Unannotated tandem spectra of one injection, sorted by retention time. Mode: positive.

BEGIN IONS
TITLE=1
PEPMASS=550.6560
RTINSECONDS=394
298.3445 999
299.3561 311
296.3405 134
300.3659 92
202.1622 85
232.1479 85
166.0746 74
359.1150 74
403.1969 74
387.2968 71
120.9820 67
373.1262 67
114.1235 64
149.0104 64
END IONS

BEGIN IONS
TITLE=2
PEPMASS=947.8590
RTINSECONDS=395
131.0869 999
117.0713 464
109.1024 408
105.0670 377
107.0858 352
119.0811 326
129.0707 270
146.1049 255
313.2782 250
623.5052 229
247.1502 204
645.5013 194
115.0566 184
133.0999 178
END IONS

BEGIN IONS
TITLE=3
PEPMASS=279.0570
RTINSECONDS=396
152.0580 999
128.0615 679
153.0688 532
133.0196 376
115.0500 373
183.0352 366
170.0293 323
171.0313 285
107.0074 266
157.0254 244
129.0684 241
106.0676 204
139.0497 182
201.0437 169
END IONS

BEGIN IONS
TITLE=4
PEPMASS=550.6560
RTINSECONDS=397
298.3445 999
299.3455 283
297.3311 134
296.3264 110
195.1261 94
109.1067 85
129.0707 85
105.0754 76
208.0932 76
145.1075 70
179.1174 64
391.1356 64
300.3517 61
431.1722 61
END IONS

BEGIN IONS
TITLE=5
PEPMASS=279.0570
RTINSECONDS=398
128.0615 999
152.0630 932
171.0340 525
153.0663 512
133.0173 491
183.0408 491
115.0566 483
129.0684 437
170.0293 437
157.0254 353
127.0563 323
139.0546 311
173.0440 294
107.0032 252
END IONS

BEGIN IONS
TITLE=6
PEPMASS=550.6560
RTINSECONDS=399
298.3481 999
296.3299 343
299.3526 238
119.0811 119
162.0805 119
297.3346 109
107.9726 95
213.0246 88
161.0973 78
184.0831 78
146.1025 75
183.0962 75
432.1797 71
141.0303 68
END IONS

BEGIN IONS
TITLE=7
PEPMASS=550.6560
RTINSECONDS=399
298.3445 999
299.3419 357
296.3335 334
297.3275 144
105.0628 103
321.8685 103
141.0814 99
214.1759 91
402.1869 91
405.2208 84
107.0858 72
159.1168 72
213.1232 72
300.3446 72
END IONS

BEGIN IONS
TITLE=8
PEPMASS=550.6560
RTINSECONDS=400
298.3445 999
296.3335 189
105.0691 137
299.3596 134
120.0947 111
550.6491 111
297.3452 97
160.0861 93
100.1061 82
254.2481 74
130.0839 63
133.1022 63
142.0844 63
191.0830 63
END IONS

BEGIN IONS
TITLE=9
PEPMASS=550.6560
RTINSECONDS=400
298.3410 999
299.3526 295
296.3405 281
123.1181 98
228.1592 85
294.3257 85
389.1795 85
297.3311 81
448.1998 78
311.2138 75
133.0952 71
117.0646 64
119.0834 64
141.0765 64
END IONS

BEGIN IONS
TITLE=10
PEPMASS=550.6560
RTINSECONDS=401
298.3445 999
299.3526 218
296.3299 149
264.1930 91
437.1836 80
213.0246 69
123.1295 66
141.0668 66
149.0204 66
374.1545 66
129.0777 63
327.2946 63
115.0500 58
364.1928 58
END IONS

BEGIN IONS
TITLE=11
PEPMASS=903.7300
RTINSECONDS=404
479.2405 999
552.2731 836
625.2997 504
565.2786 492
551.2687 410
480.2488 241
566.2860 130
553.2737 119
626.3030 118
465.2305 117
493.2583 82
537.2449 66
492.2546 56
507.2662 45
END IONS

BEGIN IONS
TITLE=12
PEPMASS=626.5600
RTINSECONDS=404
136.0359 999
134.0600 701
420.2217 366
479.2360 251
405.1961 200
464.2160 200
404.1177 191
433.2523 174
466.2373 145
480.2399 140
108.0471 132
462.2080 132
205.0994 128
119.0186 123
END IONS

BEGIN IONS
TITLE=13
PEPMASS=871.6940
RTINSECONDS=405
533.2543 999
593.2774 447
534.2565 181
460.2218 143
459.2216 113
594.2795 97
461.2276 89
592.2711 64
505.2222 41
462.2432 23
447.2171 22
END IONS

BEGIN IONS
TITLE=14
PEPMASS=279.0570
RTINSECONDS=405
152.0655 999
128.0615 885
153.0663 637
170.0293 469
133.0149 380
115.0566 338
183.0380 327
171.0420 309
139.0570 288
127.0563 224
102.0500 217
103.0570 210
107.0053 174
129.0661 139
END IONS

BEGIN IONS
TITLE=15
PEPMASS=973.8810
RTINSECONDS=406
117.0713 999
131.0869 921
105.0712 481
645.4961 337
226.9523 313
119.0811 259
145.0903 235
143.0861 229
128.0662 223
351.2257 223
185.1340 217
107.0858 211
123.1181 205
129.0661 205
END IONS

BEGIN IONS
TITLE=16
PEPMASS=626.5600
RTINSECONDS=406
136.0383 999
134.0576 577
139.1487 170
420.2343 160
480.2354 154
479.2450 147
406.2223 134
405.2126 124
339.1829 118
464.2205 111
403.1640 105
119.0164 98
288.1697 98
435.1922 98
END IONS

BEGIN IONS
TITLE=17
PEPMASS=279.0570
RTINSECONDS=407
128.0615 999
152.0605 821
153.0688 559
129.0684 548
157.0228 407
170.0293 343
139.0522 340
183.0325 340
133.0196 333
115.0566 269
141.0717 269
127.0494 249
107.0053 232
171.0340 195
END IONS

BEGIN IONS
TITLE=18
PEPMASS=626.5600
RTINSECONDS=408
136.0406 999
134.0600 532
421.2290 209
446.2181 186
479.2360 182
419.2451 179
466.2329 160
405.2002 156
420.2301 133
480.2444 133
413.1425 129
435.2520 122
447.2257 114
404.1177 103
END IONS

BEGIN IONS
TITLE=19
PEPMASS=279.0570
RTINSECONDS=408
152.0605 999
128.0638 681
153.0688 644
183.0352 419
170.0293 398
107.0053 370
133.0267 293
115.0566 219
171.0340 213
139.0497 200
129.0638 182
154.0806 173
141.0765 151
157.0126 151
END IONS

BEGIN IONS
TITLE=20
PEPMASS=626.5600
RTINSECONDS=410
136.0383 999
134.0576 806
404.1259 243
480.2533 238
537.2496 211
137.0328 151
405.2126 142
446.2095 142
406.2305 137
420.2427 128
447.2171 128
466.2373 124
373.1815 119
464.2028 110
END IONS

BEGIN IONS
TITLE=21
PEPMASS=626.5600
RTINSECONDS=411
136.0430 999
134.0600 677
111.0753 398
480.2399 341
406.2223 272
137.0472 234
421.2206 209
419.2408 202
524.2868 202
450.1946 196
461.1485 196
404.2041 190
418.2402 183
451.2154 183
END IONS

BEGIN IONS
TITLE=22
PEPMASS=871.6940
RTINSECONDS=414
533.2543 999
593.2774 457
534.2612 186
460.2262 122
459.2216 106
461.2320 105
594.2795 88
592.2711 57
505.2268 30
END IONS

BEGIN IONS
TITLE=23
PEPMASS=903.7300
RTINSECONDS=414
479.2450 999
552.2731 819
565.2786 543
625.2997 480
551.2687 419
480.2533 247
566.2908 175
465.2305 170
553.2689 140
493.2629 124
537.2496 100
626.3030 94
491.2473 64
507.2662 62
END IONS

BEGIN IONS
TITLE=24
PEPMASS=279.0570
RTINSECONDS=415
152.0655 999
128.0592 776
170.0320 631
153.0714 559
115.0544 421
129.0684 314
127.0563 305
107.0011 267
171.0286 267
133.0196 229
183.0352 220
145.0262 204
169.0622 189
125.0165 170
END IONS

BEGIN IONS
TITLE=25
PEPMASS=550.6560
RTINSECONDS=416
298.3445 999
296.3335 264
299.3455 256
114.1301 165
370.0931 111
149.0254 99
182.0981 99
121.0968 95
156.0935 95
129.0661 91
133.1046 91
145.0976 91
170.1120 91
502.9253 91
END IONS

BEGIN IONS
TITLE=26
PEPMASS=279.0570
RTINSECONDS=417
152.0605 999
128.0615 906
170.0240 759
133.0173 640
171.0313 519
107.0011 430
115.0544 426
153.0739 421
183.0380 417
127.0540 379
129.0638 362
139.0546 316
154.0755 291
157.0228 278
END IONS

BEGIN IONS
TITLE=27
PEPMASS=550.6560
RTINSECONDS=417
298.3445 999
299.3455 182
296.3370 159
143.0886 136
297.3346 132
387.1599 129
120.0813 95
140.9915 95
266.9973 83
158.0758 72
182.1892 72
327.0874 72
414.1953 72
463.2027 72
END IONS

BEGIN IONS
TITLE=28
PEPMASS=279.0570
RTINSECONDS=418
128.0662 999
152.0630 958
183.0352 714
153.0714 628
133.0196 567
170.0320 424
115.0544 375
129.0707 359
171.0340 257
107.0053 236
127.0540 236
139.0618 236
157.0280 232
154.0806 200
END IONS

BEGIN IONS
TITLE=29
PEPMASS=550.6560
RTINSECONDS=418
298.3516 999
299.3419 353
296.3264 241
121.0608 140
129.0730 124
308.1173 104
128.9522 96
174.0710 92
135.1139 88
389.1715 88
260.1083 80
407.2085 76
171.1196 68
361.1302 68
END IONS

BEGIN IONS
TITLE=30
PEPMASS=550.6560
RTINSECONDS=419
298.3481 999
299.3455 255
159.1039 121
296.3229 118
242.9767 91
227.2329 88
105.0712 85
352.3962 82
115.0588 78
370.3293 72
168.1695 69
434.8594 65
405.2167 62
433.1714 62
END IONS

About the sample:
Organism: Gambierdiscus balechii
Preparation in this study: Dinoflagellate cell extracts analysed by UPLC-HRMS/MS (ACQUITY UPLC H-Class) in data-dependent acquisition mode; molecular networking in GNPS.
Study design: Three Gambierdiscus strains from the Philippines were compared for secondary metabolite diversity and 44-methylgambierone production using untargeted UPLC-MS/MS and molecular networking. The design compares two species and strains, with culture replicates injected in DDA mode.
Material: dinoflagellate cell extract
Method: DDA UPLC-HRMS/MS
Strain: Gtox112513
Dataset: Global mass spectrometric analysis reveals chemical diversity of secondary metabolites and 44-methylgambierone production in Philippine Gambierdiscus strains
Accession: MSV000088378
